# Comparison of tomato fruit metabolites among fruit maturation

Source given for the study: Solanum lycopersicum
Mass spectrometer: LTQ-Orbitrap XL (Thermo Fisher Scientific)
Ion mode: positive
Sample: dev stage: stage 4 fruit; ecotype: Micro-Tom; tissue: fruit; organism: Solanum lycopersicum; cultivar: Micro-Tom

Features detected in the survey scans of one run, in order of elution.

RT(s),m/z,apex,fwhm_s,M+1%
609,279.988,6.1e4,16,-
609,251.034,5.3e4,48,-
609,478.228,4.8e4,12,-
609,369.191,4.0e4,16,-
609,290.076,3.9e4,9,-
610,325.113,1.1e5,14,-
610,385.092,7.9e4,32,-
610,223.118,7.7e4,14,-
610,534.182,4.6e4,21,-
610,391.196,3.8e4,12,-
612,198.097,3.2e5,14,-
612,502.239,2.3e5,12,22
612,366.177,1.4e5,10,15
612,390.176,8.4e4,16,-
614,244.118,7.8e4,26,-
614,193.086,7.6e4,14,-
614,406.164,6.1e4,53,-
614,483.244,4.6e4,10,-
615,153.127,8.1e4,14,-
615,351.201,4.9e4,12,-
617,510.182,3.1e5,13,22
617,442.092,4.2e4,20,-
619,181.050,7.2e4,29,-
621,394.244,6.4e4,13,-
621,353.087,5.2e4,22,-
621,430.228,4.1e4,11,-
622,355.091,1.3e5,16,18
622,797.195,7.5e4,15,-
622,355.080,5.6e4,16,-
622,163.042,5.6e4,8,-
622,235.176,5.3e4,5,-
622,209.121,5.3e4,6,-
622,406.217,5.2e4,4,-
622,209.113,4.8e4,9,-
622,406.194,4.4e4,15,-
622,436.218,3.8e4,26,-
622,767.234,3.8e4,17,-
624,131.086,2.1e5,14,9
624,794.381,1.6e5,12,49
624,434.238,1.3e5,23,25
624,760.302,1.3e5,15,38
624,191.107,1.1e5,17,-
624,411.162,1.0e5,19,17
624,536.197,8.6e4,16,19
624,371.170,5.8e4,14,-
624,198.858,5.5e4,25,-
624,327.392,4.6e4,18,-
625,389.181,1.3e5,20,19
625,443.100,7.3e4,20,-
625,796.187,7.2e4,14,-
627,632.176,7.7e4,15,31
627,559.611,3.9e4,9,56
628,387.201,2.3e5,12,20
628,588.077,8.9e4,15,-
628,355.116,7.7e4,15,27
628,207.138,7.1e4,13,-
628,753.162,6.8e4,16,42
628,355.132,5.9e4,12,-
628,355.071,5.1e4,12,-
628,238.055,4.2e4,21,-
628,579.130,3.9e4,16,-
630,566.281,2.5e5,10,25
630,400.160,9.7e4,15,26
630,963.376,8.0e4,16,53
630,225.149,7.2e4,13,-
630,559.124,6.9e4,14,34
630,551.123,6.4e4,10,53
630,464.107,4.8e4,13,42
630,287.060,4.5e4,23,36
631,355.111,1.4e5,12,15
631,377.084,1.3e5,18,17
631,524.234,1.3e5,13,23
631,355.088,8.2e4,20,-
631,374.076,7.7e4,12,-
631,419.073,7.5e4,21,-
631,559.109,7.1e4,13,31
631,382.062,6.2e4,15,-
631,731.180,6.2e4,13,37
631,762.109,5.5e4,15,-
631,393.058,5.1e4,18,-
631,355.123,4.8e4,18,-
631,425.066,4.5e4,20,-
631,145.028,4.0e4,6,-
632,454.019,1.2e5,21,-
632,774.282,1.1e5,10,40
632,455.027,8.5e4,23,-
632,225.528,8.4e4,12,-
632,494.187,7.7e4,10,-
632,274.201,6.2e4,17,-
632,217.542,4.4e4,21,-
632,226.547,4.0e4,20,-
634,808.360,9.6e4,10,46
635,456.071,4.3e4,10,34
637,822.339,1.2e5,9,36
637,1014.366,6.1e4,9,44
637,403.160,5.9e4,14,-
637,271.118,5.7e4,10,-
638,295.102,2.1e5,23,-
638,448.218,8.1e4,13,-
638,218.102,6.3e4,16,-
638,273.076,6.2e4,20,-
638,425.142,4.5e4,13,-
638,146.081,4.0e4,20,-
640,806.308,9.0e4,12,36
640,725.313,7.2e4,10,49
640,128.042,4.9e4,24,-
640,259.081,4.5e4,20,-
641,508.202,1.9e5,15,26
641,276.181,1.9e5,27,12
641,254.102,6.6e4,22,-
641,670.219,6.3e4,12,-
641,251.034,5.5e4,21,-
641,338.181,4.8e4,12,-
642,198.097,2.9e5,22,6
642,340.160,1.2e5,21,-
642,177.055,9.2e4,14,-
642,160.133,7.5e4,12,-
642,322.186,6.6e4,12,-
642,360.129,5.0e4,13,-
642,351.201,4.6e4,12,-
642,368.228,4.1e4,12,-
644,325.113,9.4e4,24,-
644,200.044,4.9e4,17,-
646,852.313,1.0e5,10,31
646,223.096,4.5e4,16,-
646,556.148,3.9e4,13,-
647,522.218,1.7e5,13,25
647,130.526,7.3e4,18,-
647,223.118,7.2e4,22,-
649,295.165,3.1e5,13,16
649,241.107,1.5e5,14,12
649,502.239,9.5e4,15,20
649,161.044,8.9e4,22,-
649,441.137,5.5e4,12,-
651,230.102,1.3e5,22,-
651,238.071,7.7e4,22,-
651,166.086,6.0e4,20,-
651,212.092,5.7e4,19,-
652,180.087,2.8e5,22,-
652,335.134,1.5e5,14,15
652,353.144,9.6e4,14,-
652,385.092,8.6e4,19,-
652,457.112,8.4e4,12,22
652,414.045,6.8e4,17,-
652,822.303,5.8e4,12,25
652,279.988,5.6e4,19,-
652,280.995,5.6e4,21,-
652,500.270,4.4e4,8,-
654,370.171,2.3e5,16,17
654,434.238,1.1e5,12,25
654,389.181,9.6e4,12,-
654,773.213,7.3e4,9,35
654,177.112,5.5e4,16,-
654,131.086,4.9e4,12,-
654,411.162,4.9e4,12,-
656,159.102,4.7e4,31,-
656,198.858,4.7e4,33,-
656,443.100,4.1e4,11,-
658,103.095,8.2e4,485,-
658,904.265,5.6e4,17,56
658,125.986,5.1e4,17,-
658,364.233,4.5e4,54,-
658,478.222,4.1e4,11,-
660,195.088,2.8e5,81,-
660,554.244,1.1e5,11,26
660,337.149,6.9e4,12,-
660,391.069,6.1e4,12,-
660,361.107,5.3e4,11,-
660,318.227,4.2e4,32,-
660,343.175,3.9e4,14,-
661,387.201,2.8e5,12,21
661,157.086,1.5e5,16,-
661,207.138,9.1e4,12,-
661,382.207,7.4e4,14,-
661,390.061,6.9e4,11,-
661,359.131,5.2e4,14,-
661,235.175,3.8e4,12,-
665,130.050,1.7e5,22,-
665,194.081,9.3e4,22,-
665,406.171,7.4e4,12,-
665,380.191,5.3e4,18,-
665,400.218,4.6e4,18,-
666,374.145,1.9e5,12,16
666,161.044,8.6e4,20,-
666,238.071,7.5e4,20,-
666,408.223,6.2e4,14,-
668,254.102,7.2e4,22,-
670,180.087,3.0e5,20,8
670,387.129,1.2e5,12,21
670,409.110,6.9e4,12,-
670,223.118,6.4e4,20,-
670,432.186,5.5e4,12,-
670,280.995,5.4e4,20,-
670,200.044,4.7e4,17,-
672,502.239,3.3e5,12,27
672,207.065,1.5e5,14,11
672,510.182,7.6e4,14,22
672,251.034,5.3e4,18,-
672,207.102,4.7e4,14,-
672,327.363,3.7e4,18,-
674,394.243,1.5e5,12,-
674,414.045,6.9e4,18,-
674,232.191,6.0e4,14,-
675,204.087,2.1e5,20,9
675,276.217,1.9e5,13,21
675,325.113,1.1e5,20,-
677,198.097,2.7e5,20,-
677,179.070,1.0e5,15,-
677,385.092,9.1e4,18,-
677,290.076,3.8e4,17,-
679,626.229,5.5e4,12,-
679,279.988,5.2e4,22,-
680,362.181,1.4e5,12,18
680,456.136,9.3e4,14,-
680,285.133,9.1e4,14,-
680,470.123,4.4e4,18,-
682,552.229,4.4e4,9,-
682,352.233,4.1e4,75,-
683,702.282,9.2e4,15,34
684,400.257,1.2e5,8,38
684,428.155,5.5e4,13,-
684,435.128,4.0e4,16,-
686,276.180,1.1e5,13,19
686,211.133,9.4e4,14,-
686,548.197,7.9e4,13,36
687,254.102,6.9e4,11,-
687,391.196,3.8e4,14,-
688,556.148,3.6e5,14,21
688,129.139,2.7e5,12,6
688,177.666,1.0e5,10,21
688,390.741,9.5e4,10,33
688,112.112,7.3e4,12,-
688,223.118,6.8e4,10,-
688,133.101,5.8e4,12,-
688,442.192,5.3e4,11,-
688,193.122,4.0e4,17,-
690,357.118,3.0e5,14,16
690,374.144,1.5e5,14,13
690,202.090,1.1e5,38,-
690,822.303,9.4e4,11,34
690,408.223,7.9e4,14,-
690,407.154,5.3e4,12,-
690,475.211,5.2e4,12,-
690,198.858,4.9e4,22,-
690,459.128,3.8e4,14,-
691,394.243,1.4e5,11,20
691,166.086,9.4e4,19,-
691,187.133,8.8e4,11,-
691,367.196,7.8e4,11,-
691,279.243,7.4e4,12,-
691,177.172,4.9e4,10,-
691,205.143,3.8e4,11,-
693,371.254,6.7e4,11,41
693,197.117,5.3e4,34,-
694,476.140,1.3e5,13,19
694,389.155,9.8e4,16,25
694,422.202,7.6e4,15,20
694,210.076,5.0e4,19,-
694,394.207,4.8e4,13,-
694,570.276,4.4e4,13,29
695,534.182,8.6e4,12,25
695,389.217,6.4e4,11,-
695,235.185,4.4e4,17,-
695,235.176,4.0e4,16,-
697,353.171,1.1e5,11,-
697,442.228,8.4e4,12,-
697,198.859,4.9e4,17,-
697,405.231,4.0e4,12,-
699,905.256,8.3e4,12,43
699,432.259,8.2e4,19,25
700,506.187,5.6e4,11,28
702,355.343,3.4e5,14,22
702,169.662,3.1e5,16,22
702,274.201,2.2e5,14,16
702,204.087,1.9e5,24,8
702,161.149,1.0e5,14,24
702,577.992,3.8e4,8,-
703,163.039,2.1e5,16,10
703,411.162,1.6e5,18,22
703,369.191,1.4e5,14,24
703,295.102,8.4e4,13,-
703,251.149,5.3e4,13,-
703,792.402,4.8e4,10,37
703,368.259,4.4e4,11,48
703,383.191,4.3e4,11,-
703,704.297,3.9e4,13,-
703,149.096,3.9e4,14,-
705,209.117,2.6e5,13,13
705,794.381,1.9e5,10,44
705,191.107,1.2e5,13,-
705,788.391,6.6e4,10,-
705,329.105,5.6e4,15,-
705,427.136,4.9e4,18,-
707,434.238,1.6e5,15,23
707,443.100,1.1e5,11,17
707,442.092,6.9e4,13,-
707,413.139,5.3e4,13,-
707,246.170,4.8e4,39,-
707,432.223,4.8e4,16,-
707,364.142,4.1e4,13,-
707,327.366,4.1e4,15,-
708,214.067,6.2e4,9,-
710,392.191,1.5e5,12,16
710,187.123,5.1e4,16,-
710,404.191,4.8e4,15,-
710,387.165,4.2e4,10,-
711,340.160,2.1e5,12,13
711,556.239,8.9e4,13,28
711,213.112,8.2e4,16,-
711,225.112,6.3e4,29,-
711,435.128,5.5e4,12,-
711,341.138,5.4e4,12,-
711,451.123,4.3e4,11,-
711,834.407,4.1e4,63,-
711,420.223,4.0e4,15,-
713,238.071,6.8e4,40,-
715,474.260,4.8e4,11,-
715,248.113,3.8e4,53,-
716,225.148,3.2e5,13,14
716,404.228,3.0e5,13,21
716,189.127,2.9e5,13,16
716,185.117,4.1e4,18,-
718,232.191,3.3e5,11,16
718,382.207,7.7e4,11,-
718,200.044,5.8e4,37,-
719,385.092,7.9e4,37,-
719,128.071,4.8e4,123,-
719,304.175,4.5e4,21,-
723,276.217,2.0e5,24,15
723,504.219,1.6e5,10,23
723,388.254,7.7e4,16,-
723,627.156,5.0e4,11,36
723,102.091,4.2e4,18,-
724,195.088,2.7e5,47,-
724,325.139,2.3e5,11,16
724,437.202,5.3e4,11,-
724,340.197,5.1e4,15,-
724,150.020,4.6e4,37,-
724,198.862,4.3e4,23,-
724,391.196,4.1e4,11,-
726,273.076,7.6e4,38,-
726,359.170,4.4e4,15,-
726,309.191,4.2e4,18,-
729,207.065,1.2e5,16,10
729,596.255,4.9e4,10,-
729,378.044,3.9e4,40,-
731,387.128,1.7e5,13,23
731,404.155,1.4e5,15,20
731,230.175,1.2e5,11,10
731,572.143,6.2e4,11,42
732,626.229,1.3e5,13,29
732,524.234,6.4e4,11,-
732,475.211,6.0e4,22,24
732,209.154,5.1e4,20,-
732,535.238,4.9e4,11,-
732,614.302,4.2e4,8,-
732,390.643,4.0e4,15,-
732,613.170,3.9e4,11,-
732,457.155,3.9e4,11,-
734,356.191,1.1e5,10,15
734,406.243,6.1e4,15,-
736,400.218,9.9e4,12,-
737,320.243,1.0e5,14,14
737,390.139,8.0e4,15,-
739,198.097,2.5e5,38,7
739,816.350,2.2e5,12,38
739,480.171,6.5e4,12,-
739,265.023,4.2e4,80,-
743,230.102,1.5e5,38,-
743,159.025,4.2e4,29,-
744,193.086,6.1e4,19,-
744,523.202,5.4e4,12,-
746,638.229,3.2e5,13,27
746,361.149,2.3e5,11,17
746,286.111,7.5e4,11,-
746,404.191,5.9e4,11,-
746,351.201,4.7e4,9,-
746,199.096,4.5e4,18,-
746,207.102,3.9e4,14,-
748,420.186,6.0e4,12,-
748,310.092,5.8e4,14,-
748,527.286,5.1e4,12,-
750,274.201,1.2e5,12,-
750,456.171,9.9e4,14,20
752,339.107,1.1e5,12,-
752,147.044,6.5e4,12,-
752,635.248,6.4e4,14,35
753,195.088,2.8e5,12,-
753,889.261,7.4e4,10,56
753,177.055,5.0e4,22,-
755,628.245,7.8e4,12,36
755,303.090,4.9e4,12,-
757,640.245,1.4e5,12,29
757,340.197,5.1e4,17,-
758,384.223,1.4e5,12,14
758,382.207,1.1e5,12,21
758,582.276,1.0e5,18,29
758,205.143,7.5e4,10,-
758,336.155,6.8e4,12,52
758,427.144,5.3e4,12,-
